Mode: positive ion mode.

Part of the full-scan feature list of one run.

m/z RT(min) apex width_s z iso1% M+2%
111.032 0.08 1.2e1 2 - - -
408.766 0.08 4.7e0 5 - - -
114.978 0.09 1.2e1 3 - - -
182.954 0.09 6.3e0 4 - - -
105.960 0.09 3.0e0 2 - - -
139.965 0.11 1.4e1 5 - - -
217.858 0.11 3.0e0 3 - - -
139.024 0.12 7.9e0 6 - - -
101.036 0.13 4.1e0 4 - - -
142.961 0.14 1.3e1 5 - - -
140.971 0.14 8.6e0 5 - - -
112.962 0.15 1.4e1 3 - - -
100.927 0.15 4.1e0 5 - - -
114.982 0.17 1.1e1 2 - - -
129.951 0.17 4.1e0 5 - - -
130.974 0.18 4.4e1 3 1 9 -
163.955 0.18 5.7e0 3 - - -
142.981 0.19 1.5e1 3 - - -
128.954 0.20 4.6e1 9 - - -
156.985 0.20 6.1e0 4 - - -
114.074 0.21 1.3e1 4 - - -
118.941 0.21 1.1e1 5 - - -
112.958 0.22 1.2e1 10 - - -
210.923 0.24 4.1e0 5 - - -
130.970 0.25 4.4e1 9 - - -
102.096 0.25 9.1e0 4 - - -
179.066 0.25 3.0e0 3 - - -
128.038 0.26 5.1e0 5 - - -
111.024 0.27 9.6e0 4 - - -
149.043 0.27 7.0e0 7 - - -
143.966 0.28 1.6e1 4 - - -
146.943 0.30 5.8e0 7 - - -
114.075 0.32 1.5e1 8 - - -
129.041 0.32 4.1e0 2 - - -
128.950 0.34 2.9e1 6 - - -
131.978 0.35 3.0e0 5 - - -
139.969 0.37 1.4e1 4 - - -
147.070 0.37 6.1e0 5 - - -
171.142 0.38 3.0e0 5 - - -
159.971 0.39 8.8e0 3 - - -
